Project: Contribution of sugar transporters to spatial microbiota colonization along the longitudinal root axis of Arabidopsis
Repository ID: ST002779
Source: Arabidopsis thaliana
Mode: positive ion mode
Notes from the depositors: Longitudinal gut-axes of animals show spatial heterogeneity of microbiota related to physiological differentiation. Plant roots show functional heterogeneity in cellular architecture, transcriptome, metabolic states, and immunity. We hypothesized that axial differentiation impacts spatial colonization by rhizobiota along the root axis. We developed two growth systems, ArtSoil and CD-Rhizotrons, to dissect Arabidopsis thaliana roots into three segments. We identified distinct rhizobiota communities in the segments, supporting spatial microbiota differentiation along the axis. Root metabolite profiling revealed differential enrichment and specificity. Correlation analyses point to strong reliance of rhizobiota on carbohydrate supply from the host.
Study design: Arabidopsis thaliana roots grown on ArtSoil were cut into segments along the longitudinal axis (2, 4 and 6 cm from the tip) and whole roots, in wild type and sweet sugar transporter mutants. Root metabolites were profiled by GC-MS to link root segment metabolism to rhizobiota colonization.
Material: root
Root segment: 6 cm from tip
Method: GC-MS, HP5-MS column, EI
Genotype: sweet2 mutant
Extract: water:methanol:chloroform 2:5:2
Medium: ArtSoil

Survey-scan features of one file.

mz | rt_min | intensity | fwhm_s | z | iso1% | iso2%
99.0 | 14.48 | 2.3e3 | 3 | - | - | -
85.1 | 14.48 | 4.4e3 | 3 | - | - | -
248.0 | 14.48 | 2.2e3 | 2 | - | - | -
317.1 | 14.50 | 3.4e3 | 2 | - | - | -
246.1 | 14.50 | 3.2e3 | 2 | - | - | -
258.0 | 14.50 | 1.9e3 | 2 | - | - | -
176.0 | 14.50 | 1.5e3 | 3 | - | - | -
245.1 | 14.50 | 6.8e3 | 2 | - | - | -
231.0 | 14.50 | 3.2e3 | 3 | 1 | 27 | -
318.0 | 14.50 | 1.9e3 | 2 | - | - | -
288.1 | 14.50 | 1.8e3 | 3 | - | - | -
146.1 | 14.53 | 4.6e3 | 9 | - | - | -
172.1 | 14.53 | 2.7e3 | 3 | - | - | -
364.1 | 14.53 | 4.1e3 | 2 | - | - | -
242.0 | 14.53 | 1.5e3 | 2 | - | - | -
277.1 | 14.53 | 6.9e3 | 2 | 1 | 26 | 17
201.0 | 14.53 | 2.1e3 | 3 | - | - | -
335.1 | 14.54 | 2.8e3 | 2 | - | - | -
202.0 | 14.54 | 1.5e3 | 3 | - | - | -
228.0 | 14.57 | 2.5e3 | 2 | - | - | -
163.0 | 14.58 | 3.2e3 | 2 | 1 | 17 | 26
375.1 | 14.58 | 2.3e3 | 2 | - | - | -
233.0 | 14.58 | 2.2e3 | 2 | - | - | -
117.0 | 14.59 | 1.1e4 | 3 | - | - | -
129.0 | 14.59 | 9.5e3 | 2 | - | - | -
220.1 | 14.59 | 6.2e3 | 2 | - | - | -
89.0 | 14.59 | 4.7e3 | 3 | - | - | -
306.1 | 14.59 | 4.6e3 | 2 | - | - | -
221.0 | 14.59 | 4.1e3 | 3 | - | - | -
301.0 | 14.59 | 3.0e3 | 2 | - | - | -
345.1 | 14.59 | 2.7e3 | 2 | - | - | -
361.1 | 14.59 | 2.5e3 | 2 | 1 | 36 | -
193.0 | 14.59 | 1.5e3 | 3 | - | - | -
346.1 | 14.59 | 1.3e3 | 2 | - | - | -
365.1 | 14.59 | 6.1e3 | 2 | 1 | 34 | 20
435.2 | 14.59 | 4.0e3 | 2 | 1 | 33 | 22
113.0 | 14.59 | 2.7e3 | 2 | - | - | -
141.0 | 14.59 | 2.4e3 | 2 | - | - | -
155.0 | 14.59 | 2.3e3 | 2 | - | - | -
169.1 | 14.59 | 2.3e3 | 2 | - | - | -
